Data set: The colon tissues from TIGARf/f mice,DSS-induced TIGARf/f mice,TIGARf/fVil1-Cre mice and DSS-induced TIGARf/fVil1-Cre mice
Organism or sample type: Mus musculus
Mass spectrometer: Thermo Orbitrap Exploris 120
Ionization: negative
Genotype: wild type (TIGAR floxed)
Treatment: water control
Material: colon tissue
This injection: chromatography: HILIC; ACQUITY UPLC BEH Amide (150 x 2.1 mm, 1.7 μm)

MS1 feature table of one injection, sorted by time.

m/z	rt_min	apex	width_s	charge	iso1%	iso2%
259.8133	0.99	5.7e5	2	-	-	-
513.3099	0.99	5.0e5	2	-	-	-
173.9865	0.99	3.0e5	1	-	-	-
273.1342	0.99	2.4e5	5	-	-	-
193.0268	0.99	2.3e5	1	-	-	-
194.0821	0.99	1.8e5	1	-	-	-
716.3647	1.00	7.2e5	1	-	-	-
461.2907	1.00	4.7e5	1	-	-	-
255.1237	1.00	3.5e5	12	-	-	-
349.2050	1.00	2.5e5	2	-	-	-
499.3580	1.00	2.3e5	1	-	-	-
225.9512	1.00	2.3e5	9	-	-	-
209.0675	1.00	8.4e5	2	-	-	-
413.2901	1.00	6.3e5	2	1	30	-
475.1745	1.00	5.4e5	3	-	-	-
157.0239	1.00	5.3e5	1	-	-	-
403.1946	1.00	5.1e5	2	-	-	-
183.0127	1.00	5.0e5	4	-	-	-
259.1190	1.00	4.3e5	1	-	-	-
243.0146	1.00	3.1e5	3	-	-	-
237.1497	1.00	2.8e5	2	-	-	-
275.0232	1.00	2.5e5	1	-	-	-
413.2457	1.00	2.1e5	1	-	-	-
645.3270	1.00	2.0e5	1	-	-	-
367.3578	1.00	1.4e5	2	-	-	-
396.1457	1.01	1.0e6	3	1	20	-
475.3265	1.01	3.4e5	1	-	-	-
154.9474	1.01	3.2e5	6	-	-	-
191.1078	1.01	2.9e5	2	-	-	-
724.6457	1.01	2.8e5	1	1	42	-
361.1495	1.01	2.3e5	1	-	-	-
727.6196	1.01	2.2e5	1	-	-	-
365.2456	1.01	2.2e5	1	-	-	-
293.0703	1.01	1.9e5	1	-	-	-
224.0564	1.01	1.6e5	8	-	-	-
371.1530	1.01	1.3e5	2	-	-	-
200.0119	1.01	8.7e5	1	-	-	-
166.0510	1.01	4.6e5	2	-	-	-
360.1547	1.01	4.5e5	1	-	-	-
440.1594	1.01	4.5e5	1	-	-	-
177.0921	1.01	3.7e5	2	-	-	-
198.9042	1.01	3.0e5	8	-	-	-
202.0089	1.01	3.0e5	1	-	-	-
325.3114	1.01	2.7e5	3	-	-	-
441.1582	1.01	2.4e5	1	-	-	-
701.6041	1.01	2.2e5	1	-	-	-
161.9137	1.01	1.7e5	3	-	-	-
179.0713	1.02	6.9e5	2	-	-	-
160.9566	1.02	6.1e5	2	-	-	-
162.9537	1.02	4.4e5	1	-	-	-
213.9637	1.02	3.4e5	1	-	-	-
467.3488	1.02	2.8e5	9	-	-	-
413.1964	1.02	2.4e5	2	-	-	-
507.3689	1.02	2.0e5	1	-	-	-
571.1929	1.02	1.6e5	1	-	-	-
729.6355	1.02	1.5e5	1	-	-	-
163.0765	1.02	1.5e5	2	-	-	-
726.6607	1.02	1.5e5	1	-	-	-
557.2014	1.02	4.9e5	1	1	42	54
382.1301	1.02	3.5e5	3	-	-	-
642.2258	1.02	2.8e5	1	-	-	-
370.9834	1.02	2.3e5	1	-	-	-
524.3223	1.02	1.8e5	1	-	-	-
411.3174	1.02	1.6e5	7	-	-	-
384.3112	1.02	1.6e5	1	-	-	-
669.2784	1.02	1.5e5	1	-	-	-
212.0751	1.02	1.5e5	8	-	-	-
412.3426	1.02	1.5e5	3	-	-	-
379.1555	1.02	9.8e5	3	1	21	-
557.3363	1.02	2.1e5	1	-	-	-
461.1590	1.02	1.7e5	3	-	-	-
111.0200	1.02	1.7e5	2	-	-	-
382.2957	1.02	1.6e5	1	-	-	-
614.5360	1.02	1.6e5	1	-	-	-
617.5104	1.02	1.5e5	1	-	-	-
444.3113	1.02	1.5e5	1	-	-	-
169.0870	1.03	3.8e5	2	-	-	-
155.0714	1.03	2.1e5	2	-	-	-
125.0972	1.03	2.1e5	1	-	-	-
161.0356	1.03	2.0e5	1	-	-	-
304.2282	1.03	1.9e5	1	-	-	-
183.0046	1.03	1.8e5	5	-	-	-
166.9937	1.03	1.4e5	8	-	-	-
322.2388	1.03	1.3e5	1	-	-	-
191.0713	1.03	1.3e5	1	-	-	-
241.0870	1.03	9.3e5	2	1	19	-
243.1026	1.03	6.5e5	2	1	19	-
152.0353	1.03	5.4e5	2	-	-	-
735.3046	1.03	2.1e5	2	-	-	-
351.1214	1.03	1.5e5	1	-	-	-
227.9972	1.03	1.3e5	1	-	-	-
378.1410	1.03	1.2e5	1	-	-	-
385.1652	1.04	7.2e5	2	1	30	-
223.0201	1.04	5.3e5	7	-	-	-
166.0404	1.04	3.2e5	2	-	-	-
379.2485	1.04	2.9e5	2	-	-	-
167.0378	1.04	2.8e5	1	-	-	-
534.1979	1.04	2.8e5	1	-	-	-
397.2591	1.04	2.6e5	2	-	-	-
271.1551	1.04	2.0e5	2	-	-	-
299.0062	1.04	1.9e5	7	-	-	-
149.0609	1.04	1.8e5	4	-	-	-
373.0446	1.04	1.7e5	5	-	-	-
72.5896	1.04	1.4e5	1	-	-	-
397.1864	1.04	1.2e5	3	-	-	-
149.0096	1.04	9.1e5	2	-	-	-
291.0910	1.04	2.8e5	2	-	-	-
377.1391	1.04	2.0e5	2	-	-	-
196.9943	1.04	1.4e5	7	-	-	-
177.0558	1.04	1.3e5	1	-	-	-
241.0479	1.04	1.2e5	2	-	-	-
697.1774	1.05	9.1e5	2	1	43	-
529.3049	1.05	7.1e5	2	1	25	-
323.1687	1.05	4.2e5	6	1	17	-
317.1609	1.05	4.0e5	2	-	-	-
680.1619	1.05	3.3e5	1	-	-	-
170.8332	1.05	3.0e5	7	-	-	-
479.2831	1.05	3.0e5	1	-	-	-
459.2017	1.05	2.9e5	2	-	-	-
700.1519	1.05	2.5e5	1	-	-	-
276.9432	1.05	2.3e5	5	-	-	-
190.8592	1.05	2.2e5	3	-	-	-
669.4369	1.05	2.1e5	2	-	-	-
168.8362	1.05	2.0e5	5	-	-	-
281.1428	1.05	1.9e5	2	-	-	-
673.1336	1.05	1.9e5	1	-	-	-
211.9466	1.05	1.8e5	8	-	-	-
339.2896	1.05	1.7e5	2	-	-	-
469.0291	1.05	1.6e5	7	-	-	-
283.0613	1.05	1.5e5	1	-	-	-
407.3276	1.05	1.4e5	7	-	-	-
440.9486	1.05	1.3e5	4	-	-	-
136.8917	1.05	1.2e5	5	-	-	-
350.1390	1.05	1.2e5	6	-	-	-
240.1031	1.05	2.7e5	2	-	-	-
185.1547	1.05	2.6e5	3	-	-	-
435.1515	1.05	1.9e5	1	-	-	-
217.0171	1.05	1.4e5	1	-	-	-
281.1750	1.05	1.3e5	1	-	-	-
227.1077	1.06	2.7e5	1	-	-	-
179.0237	1.06	2.0e5	3	-	-	-
125.0609	1.06	1.7e5	3	-	-	-
229.0905	1.06	1.7e5	2	-	-	-
144.8664	1.06	1.6e5	6	-	-	-
170.0282	1.06	1.6e5	1	-	-	-
601.3626	1.06	1.4e5	1	-	-	-
516.1574	1.06	1.3e5	1	-	-	-
206.9390	1.06	1.3e5	7	-	-	-
355.1577	1.06	4.6e5	2	1	20	-
428.1702	1.06	4.4e5	1	-	-	-
437.1614	1.06	1.3e5	2	-	-	-
283.1105	1.07	7.0e5	1	1	14	-
340.9943	1.07	4.0e5	2	-	-	-
283.1374	1.07	3.4e5	3	-	-	-
343.9687	1.07	3.2e5	3	-	-	-
421.1407	1.07	3.1e5	2	-	-	-
475.2608	1.07	3.0e5	2	1	35	-
309.1531	1.07	3.0e5	6	-	-	-
168.0302	1.07	2.3e5	2	-	-	-
333.1562	1.07	2.1e5	2	-	-	-
264.0125	1.07	1.8e5	2	-	-	-
489.2772	1.07	1.5e5	1	1	51	-
144.0455	1.07	4.9e5	1	-	-	-
203.0819	1.07	4.3e5	2	-	-	-
385.2355	1.07	3.4e5	2	-	-	-
96.9601	1.07	3.1e5	3	-	-	-
559.2915	1.07	1.9e5	1	-	-	-
385.3108	1.07	1.9e5	2	-	-	-
433.3156	1.07	1.5e5	2	-	-	-
269.2121	1.07	1.3e5	5	-	-	-
235.0828	1.07	1.3e5	1	-	-	-
428.1849	1.08	5.4e5	1	1	31	-
208.0728	1.08	3.0e5	1	-	-	-
387.3265	1.08	1.3e5	1	-	-	-
153.0227	1.08	6.8e5	2	-	-	-
365.3420	1.08	6.7e5	2	1	33	-
448.1740	1.08	6.2e5	1	-	-	-
485.0773	1.08	5.3e5	2	1	22	65
361.3111	1.08	3.4e5	2	1	26	-
421.1558	1.08	3.2e5	1	-	-	-
488.1193	1.08	3.2e5	2	-	-	-
573.3315	1.08	3.0e5	2	1	30	-
258.0229	1.08	2.0e5	3	-	-	-
335.1470	1.08	1.9e5	5	-	-	-
256.1169	1.08	1.6e5	2	-	-	-
291.2331	1.08	1.6e5	1	-	-	-
363.3264	1.09	5.1e5	2	1	27	-
441.2991	1.09	3.7e5	2	-	-	-
351.3263	1.09	3.7e5	1	-	-	-
439.2832	1.09	3.6e5	1	1	31	-
328.7642	1.09	3.2e5	1	-	-	-
330.7622	1.09	3.1e5	1	-	-	-
403.1345	1.09	2.1e5	1	-	-	-
430.3535	1.09	1.5e5	3	-	-	-
481.0903	1.09	1.3e5	1	-	-	-
92.0254	1.09	1.2e5	2	-	-	-
501.2449	1.09	1.2e5	1	-	-	-
324.1065	1.09	8.8e5	1	-	-	-
154.0635	1.09	6.6e5	2	-	-	-
101.0608	1.09	4.3e5	3	-	-	-
